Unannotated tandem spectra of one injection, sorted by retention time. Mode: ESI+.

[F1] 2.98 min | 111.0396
++ (5-20%): 98.8023 | +++ (20-50%): 79.8757 | ++++ (>50%): 98.5122 97.0299 108.5374

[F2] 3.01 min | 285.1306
++ (5-20%): 133.0849 203.0392 107.0843 108.0864 181.0691 233.1182 171.0753 267.1222 168.0751 123.0774 211.0943 | +++ (20-50%): 99.0471 151.0727 267.1580 153.0952 265.0695 238.1376 | ++++ (>50%): 285.1282

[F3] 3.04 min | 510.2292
++ (5-20%): 151.0556 413.2200 135.0483 315.1736 313.0843 445.2029 492.2956 200.0702 295.0877 268.1695 329.1472 | +++ (20-50%): 343.1000 197.0840 182.0536 163.0748 317.1344 207.1081 | ++++ (>50%): 181.0504

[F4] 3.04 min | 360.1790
+++ (20-50%): 137.0634 343.1700 327.2044 295.1281 306.1827 285.1769 308.1023 | ++++ (>50%): 343.1064 305.1342 179.1057 136.0783 215.1456 167.0663 332.1639 156.0810 181.0531 287.2115 358.1524

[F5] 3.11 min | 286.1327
++++ (>50%): 269.1394 256.0721 211.1550 167.1127 133.0712 277.6902 210.1180 145.1026 207.1388 182.1676 253.1443 113.0619 99.0475 183.0972 211.0944 139.0793 246.0746 172.0649

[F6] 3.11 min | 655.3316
+++ (20-50%): 353.2413 395.1406 377.0446 209.1464 365.1352 653.2947 635.3693 328.1186 249.1464 | ++++ (>50%): 393.1892 285.1288 546.2205 132.1121 337.0951 481.1473 220.2020 365.1694 430.1855

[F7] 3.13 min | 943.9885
+++ (20-50%): 323.1144 363.1778 399.1300 740.3615 701.4015 503.9912 460.1584 599.0143 302.1230 417.7179 729.2714 362.2123 330.1165 604.2123 605.2143 751.0449 | ++++ (>50%): 943.9827 603.1996

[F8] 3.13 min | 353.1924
++++ (>50%): 310.0891 194.0760 192.0430 351.1974 317.1956 337.1864 289.2873 175.1163 220.0162 335.3127 126.0996 235.1012 267.0477 331.0997 133.0621 295.1561 131.8495 167.0638

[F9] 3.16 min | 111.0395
+++ (20-50%): 86.9996 | ++++ (>50%): 100.0355 99.0159 88.0224 94.9984 96.0066

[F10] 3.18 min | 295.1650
++ (5-20%): 111.0769 226.0489 235.1288 120.0834 203.1442 183.0973 105.9417 121.0941 109.0663 248.1497 95.0856 188.1129 262.1038 278.1609 196.1476 249.0493 | +++ (20-50%): 139.0520 | ++++ (>50%): 295.1640

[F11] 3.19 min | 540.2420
+++ (20-50%): 273.0685 349.1600 361.2030 178.1016 279.1498 | ++++ (>50%): 211.1003 177.0893 181.0476 227.1082 256.0435 287.1267 343.0979 137.0588 327.0825 178.8240 415.2960 353.0397 245.0716

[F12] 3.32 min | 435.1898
++ (5-20%): 297.1541 411.1699 133.0414 96.0651 189.1340 127.0390 133.0648 134.0707 121.0372 219.0913 106.9877 161.0600 183.1107 173.0887 135.1200 | +++ (20-50%): 107.0488 | ++++ (>50%): 435.1877 139.0500

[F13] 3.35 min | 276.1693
+++ (20-50%): 213.1065 188.1264 276.1674 233.2067 171.1222 257.0802 138.1267 230.0504 239.1388 150.1283 257.1356 142.0930 226.0727 163.0998 175.1121 217.1711 261.2386 | ++++ (>50%): 232.1813

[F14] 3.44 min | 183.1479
++ (5-20%): 141.9589 160.0650 | +++ (20-50%): 156.1374 119.0443 167.1049 | ++++ (>50%): 159.9729 148.9763 183.1463 177.9835 157.1458

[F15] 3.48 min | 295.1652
+++ (20-50%): 184.0965 115.0421 183.1241 284.0468 121.0403 161.0685 185.1175 85.0324 174.0420 217.1126 157.0860 234.0873 278.1525 277.1063 127.0815 207.0330 | ++++ (>50%): 295.1631 277.1576

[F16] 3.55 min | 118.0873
++++ (>50%): 118.0856

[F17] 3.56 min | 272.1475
+ (<5%): 123.1194 | ++ (5-20%): 149.0952 166.1068 137.0960 105.0351 193.1162 231.9843 255.1726 237.0377 237.1448 255.2043 | +++ (20-50%): 255.1181 150.0642 149.0054 99.0475 | ++++ (>50%): 149.0595

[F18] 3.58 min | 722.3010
++ (5-20%): 325.0931 313.0892 98.0352 183.0569 443.1711 163.0855 418.1813 283.1161 470.1180 142.0395 183.1187 253.1287 | +++ (20-50%): 343.1011 199.0616 331.1497 673.2465 219.1026 | ++++ (>50%): 181.0492

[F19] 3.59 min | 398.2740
++ (5-20%): 119.9266 89.0606 133.0862 129.0861 131.0927 340.9862 167.1101 196.1252 267.0477 229.1378 217.1478 376.8286 382.2505 | +++ (20-50%): 103.0793 191.1323 381.2409 | ++++ (>50%): 398.2744 147.1001

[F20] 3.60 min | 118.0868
+ (<5%): 74.9528 | +++ (20-50%): 100.0233 101.0019 | ++++ (>50%): 118.0878

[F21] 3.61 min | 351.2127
+++ (20-50%): 279.0866 132.1007 154.0931 334.3451 332.1858 238.2267 333.1975 267.7466 333.2882 148.1186 290.2112 251.1304 340.6706 211.1320 235.1073 109.0995 | ++++ (>50%): 351.2104 170.1589

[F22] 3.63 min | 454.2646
+++ (20-50%): 227.0061 187.1026 395.1088 437.2454 394.9547 385.1825 347.1661 417.2140 419.2264 204.0744 211.1896 205.0846 305.1642 264.1382 271.0910 217.1131 | ++++ (>50%): 454.2585 435.2094

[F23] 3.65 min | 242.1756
++ (5-20%): 213.2457 129.9797 | +++ (20-50%): 223.1290 182.9975 81.0670 223.0964 207.1383 | ++++ (>50%): 242.1748 233.1088 137.0982 211.0249 179.1056 120.9890

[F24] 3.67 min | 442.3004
++ (5-20%): 147.1003 173.1155 103.0756 302.0502 117.0937 89.0605 281.0493 145.9635 399.0265 425.2796 158.1016 219.1353 365.6823 396.3506 140.0679 129.0924 161.0649 | ++++ (>50%): 442.3019

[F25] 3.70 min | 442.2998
++ (5-20%): 317.1495 382.1571 296.2294 103.0793 272.2116 129.0883 191.1295 409.2613 210.0846 162.0200 360.1117 255.1789 197.0756 409.1808 409.2235 411.1214 335.1306 | ++++ (>50%): 442.2996

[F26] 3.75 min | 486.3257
++ (5-20%): 118.0875 173.1173 147.1022 209.0888 448.2027 305.0982 469.3049 367.2369 279.2225 233.0754 451.2634 103.0737 445.1147 109.0662 355.1529 383.0708 395.2155 | ++++ (>50%): 486.3273

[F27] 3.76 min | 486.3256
++ (5-20%): 103.0755 210.0819 147.1018 129.0898 173.1144 405.2778 283.1664 191.1571 245.1369 263.1798 484.3141 279.1033 394.2838 204.1485 468.2838 309.0657 318.0496 | ++++ (>50%): 486.3265

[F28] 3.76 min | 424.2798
+++ (20-50%): 189.1286 378.2785 156.0825 379.2732 155.0967 139.0981 231.1101 388.2517 195.0327 291.2790 111.0789 193.1176 338.6885 384.9059 152.0591 286.8581 | ++++ (>50%): 424.2821 110.0723

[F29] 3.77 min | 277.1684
+++ (20-50%): 159.1007 115.0336 239.0560 259.1672 149.0200 91.0527 219.1326 117.0702 258.2513 263.1379 101.0958 163.0542 233.1303 261.1359 | ++++ (>50%): 243.1242 213.1153 125.0994 120.9017

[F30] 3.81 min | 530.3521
++ (5-20%): 129.0952 195.1021 363.2158 116.1128 480.2715 181.0533 171.9894 272.8682 87.0454 103.0752 341.2176 461.2766 528.3563 375.4330 209.0545 125.0971 300.0810 | ++++ (>50%): 530.3528

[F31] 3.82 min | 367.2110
+++ (20-50%): 163.1075 332.2113 182.1060 215.1283 133.0988 293.1344 239.1236 345.9119 353.1891 267.1647 | ++++ (>50%): 367.2062 195.1049 264.9598 348.1747 350.1583 141.0957 317.2170 277.1605

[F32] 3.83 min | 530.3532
++ (5-20%): 476.2847 435.0190 367.2047 163.0389 321.1699 464.5143 201.0078 301.0425 259.1351 193.1549 500.1384 333.2120 431.2789 215.1487 515.2374 141.1288 | +++ (20-50%): 173.1201 | ++++ (>50%): 530.3533

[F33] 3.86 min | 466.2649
++++ (>50%): 429.1896 415.2183 171.0808 209.1247 429.2189 139.0743 414.2151 291.1298 263.1605 167.0639 241.1198 235.1349 431.2296 140.0634 287.1468 183.0623 240.0776 140.9069

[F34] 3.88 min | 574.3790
+++ (20-50%): 147.1008 421.1869 176.0805 227.1112 230.0295 350.1955 556.5743 187.0782 85.0654 173.1136 256.1199 531.2481 298.1350 539.1353 567.8586 277.0314 163.0770 | ++++ (>50%): 574.3795

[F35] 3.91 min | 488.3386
+++ (20-50%): 371.1808 295.1594 301.1389 152.0222 225.1470 260.1376 162.1086 301.1630 155.0866 348.6790 393.1277 375.2055 448.0724 164.0837 293.8528 417.2425 | ++++ (>50%): 488.3377 103.0762

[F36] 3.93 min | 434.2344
++++ (>50%): 432.2247 231.1191 407.0886 295.2278 89.0606 399.1977 201.0410 87.0460 188.1238 282.0601 161.0675 226.9913 201.0867 285.2173 139.0699 157.1010 211.1291 277.2001

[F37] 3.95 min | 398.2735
++ (5-20%): 365.1468 191.1268 323.2003 101.0579 148.0993 135.1039 279.1830 236.1633 396.1174 165.1245 239.1297 165.0964 253.2076 | +++ (20-50%): 103.0757 147.0990 252.1143 167.1050 | ++++ (>50%): 398.2747

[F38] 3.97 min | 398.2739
++ (5-20%): 147.1017 365.1909 298.9250 80.9507 104.0859 217.1243 253.0748 176.1147 240.1329 282.2305 245.1400 153.0486 288.1761 193.1079 114.0910 173.1138 | +++ (20-50%): 103.0754 | ++++ (>50%): 398.2720

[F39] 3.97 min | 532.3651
+++ (20-50%): 498.2329 295.1528 175.1452 482.2557 161.0928 277.1836 151.1070 167.1024 99.0436 235.0952 399.0824 349.1620 209.1149 361.1916 403.1275 466.1524 266.9536 | ++++ (>50%): 532.3679

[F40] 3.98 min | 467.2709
+++ (20-50%): 90.0539 178.0618 99.0495 234.0843 239.0836 317.8192 193.1251 247.1423 121.0394 139.0514 201.1290 277.0909 447.2525 | ++++ (>50%): 467.2709 465.2869 225.1054 97.0692 323.7044

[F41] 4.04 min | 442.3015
++ (5-20%): 136.0830 285.1400 423.2004 126.0616 253.1189 337.6975 117.0722 293.2363 389.2039 151.0800 213.1123 161.0952 241.1474 | +++ (20-50%): 191.1267 319.2062 373.2415 | ++++ (>50%): 442.2978 103.0760

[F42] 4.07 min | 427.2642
+++ (20-50%): 425.2497 127.1106 109.0683 209.1521 123.0775 237.1539 385.9321 416.1428 393.2276 413.2604 425.2066 425.0631 246.9453 199.0592 118.0875 420.0858 219.1383 | ++++ (>50%): 427.2627

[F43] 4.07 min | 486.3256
++ (5-20%): 352.9834 467.1656 412.1538 287.0902 198.0900 205.1152 104.0776 357.2766 145.0499 121.0656 433.2170 265.1117 195.0686 471.2219 149.1000 433.2956 | +++ (20-50%): 103.0766 | ++++ (>50%): 486.3258

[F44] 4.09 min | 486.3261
+++ (20-50%): 385.2415 156.0810 451.2044 245.1399 134.1005 133.0827 267.1743 136.0899 163.1074 484.3094 89.0605 182.0871 191.1332 317.2133 87.0459 149.1146 | ++++ (>50%): 486.3259 103.0769

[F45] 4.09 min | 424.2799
++ (5-20%): 179.0738 273.2359 156.0732 247.1451 257.1037 380.2881 203.1469 219.1295 229.1505 405.1815 409.2693 207.0958 273.1012 368.0393 133.0987 | +++ (20-50%): 270.1786 112.0889 | ++++ (>50%): 424.2781

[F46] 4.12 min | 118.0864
++ (5-20%): 83.8923 | ++++ (>50%): 118.0873

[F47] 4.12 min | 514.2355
+++ (20-50%): 212.1990 231.1401 155.0678 164.1041 199.0984 263.1698 283.1193 367.1092 306.6663 325.1298 512.2559 402.0302 471.2347 494.2513 512.3306 | ++++ (>50%): 217.1074 497.2096 347.1883

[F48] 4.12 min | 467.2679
++++ (>50%): 139.0494 233.0876 465.2437 303.2053 147.1186 253.1441 133.0666 156.0760 447.2515 301.1733 465.1996 267.0508 133.1010 266.1451 450.2083 121.0476 227.1559 391.2104

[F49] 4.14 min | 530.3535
++ (5-20%): 240.0926 177.1264 264.1576 89.0624 104.0735 117.0917 209.1491 384.0869 513.3299 179.1003 275.0692 127.0747 134.0775 167.1074 476.3145 129.0521 103.0749 | ++++ (>50%): 530.3491

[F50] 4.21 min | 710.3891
++ (5-20%): 234.1574 158.1018 131.0905 327.1148 308.1096 271.1600 591.5887 477.4829 125.0593 165.0223 281.0929 261.8045 643.3316 597.3323 193.1218 233.1367 | +++ (20-50%): 279.1921 | ++++ (>50%): 278.1902

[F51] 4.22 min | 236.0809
++ (5-20%): 150.0605 127.1107 | +++ (20-50%): 155.0677 214.0770 219.1414 222.1386 192.0927 224.1073 212.9877 87.0423 218.1009 82.9501 | ++++ (>50%): 236.0840

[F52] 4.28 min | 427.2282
++ (5-20%): 425.2045 188.0884 231.0587 97.0614 117.0917 389.1649 409.1891 306.1203 391.2619 259.1223 202.0689 308.1584 291.2009 387.1479 178.9675 225.1233 267.0608 | ++++ (>50%): 427.2321

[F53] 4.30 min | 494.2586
+++ (20-50%): 121.0416 195.1020 189.1148 263.1570 460.2542 173.0572 111.0202 | ++++ (>50%): 155.0687 477.2361 494.2590 227.1320 218.1066 441.2537 423.1554 338.0520 257.1452 165.0886 289.1723

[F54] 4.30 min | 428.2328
++++ (>50%): 393.2263 205.1551 267.1483 395.2401 428.2311 383.8378 237.1478 109.1140 105.0697 141.0933 243.1223 207.1416 335.1670 251.1933 191.1487 195.1075 163.0439 267.2003

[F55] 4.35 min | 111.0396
++ (5-20%): 100.7882 89.3591 90.5223 | +++ (20-50%): 99.0101 99.5110 99.5308 88.0224 | ++++ (>50%): 98.5113

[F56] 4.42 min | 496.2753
+++ (20-50%): 261.1491 394.2324 174.0867 366.2987 375.1904 393.3527 496.2827 459.2678 263.1185 | ++++ (>50%): 155.0695 217.1075 111.0463 173.0836 479.2454 201.1119 263.1497 157.0865 433.2065

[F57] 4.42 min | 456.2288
++ (5-20%): 456.2317 267.1202 240.1274 241.1228 153.0904 245.1369 97.0770 238.1777 211.0829 403.2832 423.1680 177.1081 422.8817 163.0770 236.1602 281.1362 351.1299 | ++++ (>50%): 239.1263

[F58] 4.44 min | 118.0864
++ (5-20%): 102.0555 | ++++ (>50%): 118.0870

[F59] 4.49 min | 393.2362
+++ (20-50%): 322.0968 139.0511 332.9326 207.1646 291.1568 361.2293 215.1340 275.1452 163.1125 339.1796 170.0007 177.0895 282.1870 330.0190 391.4309 139.1074 323.0751 | ++++ (>50%): 393.2344

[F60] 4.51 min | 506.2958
+++ (20-50%): 100.0909 181.1220 217.2209 163.1150 159.0780 365.1161 504.4017 443.9915 139.0370 165.0911 283.1561 383.1640 286.1344 189.0710 302.8420 332.8381 | ++++ (>50%): 471.2513 227.1320

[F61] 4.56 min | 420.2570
++++ (>50%): 181.0558 110.1088 193.1271 185.1282 167.0663 418.2208 402.2615 231.1190 277.1040 147.1186 354.1010 353.2188 229.1347 324.9106 189.0956 280.1003 307.2550 269.0688

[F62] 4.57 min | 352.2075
+++ (20-50%): 352.2107 170.0888 | ++++ (>50%): 335.1852 315.2053 139.0745 99.0594 301.1906 175.1320 119.0855 196.1752 159.0128 161.1003 241.9568 334.2904 194.1174 207.1101 303.1361 273.2293

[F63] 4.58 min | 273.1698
+++ (20-50%): 111.0458 189.1093 217.1975 195.1409 162.0099 185.1391 273.1702 216.0593 153.1322 191.1075 254.0433 233.0543 | ++++ (>50%): 255.1571 227.1307 164.1373 165.1320 181.1190 163.1277

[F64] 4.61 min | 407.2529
++ (5-20%): 385.0578 121.0372 298.1451 188.1401 227.1380 205.1939 140.0524 93.0726 350.9658 111.0412 147.1162 323.1358 101.0558 403.6703 219.1648 123.0422 | +++ (20-50%): 139.0504 | ++++ (>50%): 407.2549

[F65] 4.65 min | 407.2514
+++ (20-50%): 405.2594 245.0808 163.0668 179.0658 150.1384 152.1056 184.0722 163.0922 397.6895 283.1629 380.0847 371.3954 225.1500 227.0571 139.0464 263.2022 388.2514 | ++++ (>50%): 407.2480

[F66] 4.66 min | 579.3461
++++ (>50%): 577.3330 577.3002 147.0897 303.2020 579.3519 556.2083 243.0528 283.1261 127.0748 253.1031 344.2573 401.1659 381.1823 271.0813 418.2421 521.2380 535.3336 361.1953

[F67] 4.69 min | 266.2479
++ (5-20%): 149.0977 127.9076 | +++ (20-50%): 126.0930 174.8954 246.2244 235.0525 161.0171 217.9101 | ++++ (>50%): 253.9008 207.1236 171.1249 193.0831 95.0856 180.0835

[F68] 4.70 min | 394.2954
+++ (20-50%): 104.0749 80.9490 359.2222 295.1540 150.0191 277.1373 128.0808 394.2995 141.0863 207.1589 277.8957 209.1580 350.1397 | ++++ (>50%): 119.0886 227.1651 249.1465 189.1340 96.1177

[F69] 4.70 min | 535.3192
++++ (>50%): 535.3123 213.1095 395.2012 132.0733 193.0858 191.0719 161.1306 175.0768 384.2471 319.1922 245.1463 532.2658 133.1011 309.1642 501.2861 157.1160 241.1444 281.1795

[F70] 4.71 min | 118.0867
+++ (20-50%): 101.0619 | ++++ (>50%): 118.0853

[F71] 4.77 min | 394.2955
+++ (20-50%): 125.0987 132.0757 183.1431 374.1593 375.2907 392.2458 111.0811 290.3333 143.0840 169.0535 244.1235 357.2183 175.1348 153.0905 315.2023 110.0694 110.0965 | ++++ (>50%): 394.2919

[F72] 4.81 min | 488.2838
+++ (20-50%): 125.0949 471.2761 163.1278 217.1625 228.1279 473.3090 141.0981 247.1268 223.1501 315.2374 309.2412 | ++++ (>50%): 283.1532 453.2443 245.1379 175.1032 227.1233 228.1580 209.1155

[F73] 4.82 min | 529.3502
+++ (20-50%): 527.3428 323.8583 519.0350 151.1168 475.3092 127.1152 247.0893 267.1680 307.1194 493.3463 137.0588 140.0704 349.2468 360.9802 150.1433 165.0887 179.1032 | ++++ (>50%): 529.3473

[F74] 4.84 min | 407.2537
++ (5-20%): 388.7339 397.9120 177.9797 389.2372 215.1376 336.2127 351.2381 121.0487 189.1095 177.0288 241.1446 272.0906 325.2193 | +++ (20-50%): 405.2220 179.1192 227.1293 | ++++ (>50%): 407.2494 139.0497

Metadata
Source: Homo sapiens
Mass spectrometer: maXis
This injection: time: week 6.5; material: skin swab, Face; treatment: common beauty products applied; method: C18 positive ESI, maXis Q-TOF; clinical group: healthy
Data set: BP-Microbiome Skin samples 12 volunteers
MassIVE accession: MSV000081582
